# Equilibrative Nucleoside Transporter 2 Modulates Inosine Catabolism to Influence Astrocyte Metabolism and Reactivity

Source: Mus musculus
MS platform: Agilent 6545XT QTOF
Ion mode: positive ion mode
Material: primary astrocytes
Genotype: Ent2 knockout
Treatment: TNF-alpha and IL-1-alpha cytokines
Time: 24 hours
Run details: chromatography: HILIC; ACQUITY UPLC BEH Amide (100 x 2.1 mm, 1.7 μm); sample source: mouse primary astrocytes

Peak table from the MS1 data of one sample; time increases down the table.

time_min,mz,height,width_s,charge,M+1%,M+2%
13.33,169.133,2.6e2,5,-,-,-
13.34,198.196,2.9e2,8,-,-,-
13.35,211.133,2.8e2,6,-,-,-
13.35,155.108,2.8e2,3,-,-,-
13.35,413.264,2.7e2,11,-,-,-
13.36,393.286,4.5e2,84,-,-,-
13.36,153.138,4.2e2,39,-,-,-
13.36,222.112,3.2e2,7,-,-,-
13.37,79.054,3.4e2,6,-,-,-
13.38,265.003,3.1e2,9,-,-,-
13.38,108.080,2.5e2,3,-,-,-
13.40,111.044,3.0e2,4,-,-,-
13.40,132.076,3.1e2,3,-,-,-
13.42,74.096,4.0e2,13,-,-,-
13.42,202.105,3.0e2,9,-,-,-
13.43,194.117,3.6e2,12,-,-,-
13.43,157.086,3.3e2,11,-,-,-
13.45,119.086,3.7e2,37,-,-,-
13.45,143.117,2.8e2,5,-,-,-
13.46,139.094,3.6e2,40,-,-,-
13.46,112.076,3.1e2,5,-,-,-
13.47,55.054,3.4e2,3,-,-,-
13.50,73.084,3.9e2,3,-,-,-
13.50,155.107,3.3e2,2,-,-,-
13.51,123.116,3.7e2,4,-,-,-
13.51,82.914,3.5e2,3,-,-,-
13.51,142.122,3.1e2,8,-,-,-
13.51,447.343,2.3e2,4,-,-,-
13.53,112.095,4.2e2,79,-,-,-
13.54,79.054,4.1e2,15,-,-,-
13.55,85.065,3.0e2,7,-,-,-
13.55,118.122,3.0e2,4,-,-,-
13.56,111.044,2.8e2,6,-,-,-
13.58,82.065,4.9e2,5,-,-,-
13.58,463.315,3.4e2,4,-,-,-
13.59,214.179,3.6e2,11,-,-,-
13.59,136.062,3.5e2,9,-,-,-
13.60,132.076,2.7e2,3,-,-,-
13.61,137.097,4.1e2,5,-,-,-
13.61,437.096,3.2e2,6,-,-,-
13.63,96.080,3.4e2,12,-,-,-
13.64,118.122,3.5e2,4,-,-,-
13.64,155.107,3.1e2,7,-,-,-
13.64,195.138,4.0e2,11,-,-,-
13.64,181.123,3.1e2,6,-,-,-
13.67,109.064,4.8e2,5,-,-,-
13.67,141.090,3.3e2,6,-,-,-
13.67,123.117,3.1e2,3,-,-,-
13.68,142.122,3.5e2,13,-,-,-
13.68,155.069,3.2e2,8,-,-,-
13.69,288.288,3.3e2,4,-,-,-
13.69,55.054,3.3e2,12,-,-,-
13.69,82.065,2.8e2,10,-,-,-
13.74,112.076,3.3e2,10,-,-,-
13.75,124.076,5.0e2,5,-,-,-
13.75,137.096,3.2e2,5,-,-,-
13.77,194.117,4.0e2,39,-,-,-
13.77,290.882,3.1e2,12,-,-,-
13.77,222.112,2.9e2,10,-,-,-
13.77,141.091,2.9e2,8,-,-,-
13.77,118.122,2.6e2,7,-,-,-
13.78,81.913,4.2e2,68,-,-,-
13.79,181.123,3.4e2,4,-,-,-
13.82,143.117,4.8e2,34,-,-,-
13.82,146.926,2.5e2,4,-,-,-
13.83,393.285,3.6e2,10,-,-,-
13.83,253.227,3.5e2,3,-,-,-
13.83,105.954,3.3e2,8,-,-,-
13.84,288.288,3.4e2,4,-,-,-
13.84,162.898,3.1e2,7,-,-,-
13.85,91.054,3.3e2,3,-,-,-
13.87,214.179,3.0e2,3,-,-,-
13.88,153.138,4.3e2,17,-,-,-
13.89,198.196,3.4e2,4,-,-,-
13.89,82.065,3.7e2,5,-,-,-
13.90,97.065,8.7e2,38,-,-,-
13.92,82.914,3.6e2,18,-,-,-
13.94,55.054,3.1e2,4,-,-,-
13.94,183.102,3.4e2,2,-,-,-
13.98,288.288,3.7e2,8,-,-,-
13.99,156.139,3.0e2,5,-,-,-
14.00,109.064,2.9e2,9,-,-,-
14.02,391.283,2.8e2,3,-,-,-
14.04,109.101,3.2e2,5,-,-,-
14.04,393.285,3.0e2,9,-,-,-
14.05,124.076,4.0e2,11,-,-,-
14.06,421.328,2.8e2,11,-,-,-
14.07,485.428,3.1e2,3,-,-,-
14.09,129.102,8.0e2,29,-,-,-
14.10,99.972,3.2e2,4,-,-,-
14.10,195.138,3.1e2,13,-,-,-
14.11,399.346,3.4e2,22,-,-,-
14.13,222.112,3.2e2,8,-,-,-
14.13,105.953,3.1e2,5,-,-,-
14.14,198.196,3.7e2,18,-,-,-
14.15,74.096,6.4e2,19,-,-,-
14.17,149.023,3.2e2,12,-,-,-
14.19,139.075,3.2e2,7,-,-,-
14.24,124.076,3.7e2,4,-,-,-
14.24,152.070,2.6e2,6,-,-,-
14.33,169.085,2.8e2,3,-,-,-
14.35,143.117,3.3e2,9,-,-,-
14.37,288.288,2.9e2,6,-,-,-
14.38,146.926,3.0e2,7,-,-,-
14.39,485.429,2.7e2,15,-,-,-
14.41,99.972,3.2e2,12,-,-,-
14.43,104.106,1.1e3,50,-,-,-
14.43,223.977,3.2e2,7,-,-,-
14.44,162.898,3.8e2,47,-,-,-
14.46,234.917,3.7e2,11,-,-,-
14.48,82.914,3.6e2,2,-,-,-
14.48,99.978,2.8e2,3,-,-,-
14.51,427.376,4.0e2,11,-,-,-
14.51,125.071,3.9e2,22,-,-,-
14.51,169.085,2.9e2,8,-,-,-
14.52,139.094,3.0e2,3,-,-,-
14.52,78.956,2.8e2,3,-,-,-
14.55,105.953,3.4e2,4,-,-,-
14.59,149.024,3.2e2,5,-,-,-
14.60,288.288,2.8e2,4,-,-,-
14.61,169.086,4.0e2,4,-,-,-
14.61,82.914,3.4e2,7,-,-,-
14.62,399.346,3.1e2,7,-,-,-
14.64,115.076,3.4e2,9,-,-,-
14.66,158.012,4.0e2,15,-,-,-
14.68,153.138,3.0e2,5,-,-,-
14.69,124.076,3.8e2,6,-,-,-
14.69,222.112,2.8e2,10,-,-,-
14.71,126.021,4.5e2,85,-,-,-
14.72,372.829,3.1e2,27,-,-,-
14.73,149.023,3.7e2,14,-,-,-
14.74,81.913,3.5e2,17,-,-,-
14.74,146.925,2.8e2,5,-,-,-
14.75,84.996,3.3e2,11,-,-,-
14.75,122.096,2.5e2,10,-,-,-
14.76,97.065,7.2e2,6,-,-,-
14.76,83.998,3.9e2,3,-,-,-
14.76,104.071,2.7e2,7,-,-,-
14.77,74.096,3.2e2,6,-,-,-
14.79,153.138,3.5e2,9,-,-,-
14.80,152.070,3.6e2,30,-,-,-
14.81,241.002,2.8e2,9,-,-,-
14.82,399.346,2.5e2,3,-,-,-
14.84,99.972,3.6e2,12,-,-,-
14.84,288.288,2.7e2,2,-,-,-
14.84,93.070,2.3e2,5,-,-,-
14.85,139.095,3.4e2,8,-,-,-
14.85,84.996,3.0e2,2,-,-,-
14.86,102.968,2.8e2,5,-,-,-
14.88,162.898,4.3e2,20,-,-,-
14.88,110.071,3.9e2,30,-,-,-
14.88,174.160,3.3e2,5,-,-,-
14.88,234.917,3.4e2,6,-,-,-
14.88,139.075,2.9e2,6,-,-,-
14.91,112.095,4.2e2,56,-,-,-
14.91,82.914,3.3e2,12,-,-,-
14.91,393.285,2.9e2,11,-,-,-
14.92,99.977,3.3e2,5,-,-,-
14.92,399.346,2.9e2,3,-,-,-
14.93,237.195,4.0e2,70,-,-,-
14.93,84.996,3.3e2,3,-,-,-
14.93,74.096,2.5e2,3,-,-,-
14.98,174.160,3.2e2,3,-,-,-
14.98,234.917,2.9e2,9,-,-,-
15.00,96.080,3.4e2,12,-,-,-
15.00,104.071,2.4e2,7,-,-,-
15.01,82.065,2.7e2,4,-,-,-
15.02,139.094,2.7e2,11,-,-,-
15.05,74.096,2.5e2,6,-,-,-
15.06,153.138,3.0e2,5,-,-,-
15.07,372.829,3.5e2,4,-,-,-
15.08,124.076,4.5e2,4,-,-,-
15.08,99.978,3.5e2,10,-,-,-
15.10,109.101,3.5e2,4,-,-,-
15.10,152.070,3.3e2,12,-,-,-
15.11,82.065,4.0e2,3,-,-,-
15.11,146.926,2.9e2,3,-,-,-
15.11,91.054,2.8e2,3,-,-,-
15.13,174.160,3.3e2,10,-,-,-
15.13,105.953,4.1e2,36,-,-,-
15.15,104.071,3.5e2,3,-,-,-
15.15,102.969,3.0e2,2,-,-,-
15.18,101.060,4.4e2,45,-,-,-
15.18,290.883,4.2e2,82,-,-,-
15.18,149.023,4.3e2,15,-,-,-
15.19,115.076,4.1e2,43,-,-,-
15.19,139.075,3.5e2,5,-,-,-
15.20,99.972,3.8e2,13,-,-,-
15.23,125.071,5.0e2,43,-,-,-
15.23,93.070,4.0e2,4,-,-,-
15.23,139.095,3.7e2,4,-,-,-
15.23,153.138,3.4e2,7,-,-,-
15.23,84.996,2.9e2,5,-,-,-
15.23,122.097,2.6e2,9,-,-,-
15.24,82.914,3.8e2,9,-,-,-
15.24,288.288,3.4e2,8,-,-,-
15.25,82.065,3.4e2,10,-,-,-
15.25,121.101,3.4e2,11,-,-,-
15.27,146.925,2.5e2,5,-,-,-
15.29,234.917,2.8e2,9,-,-,-
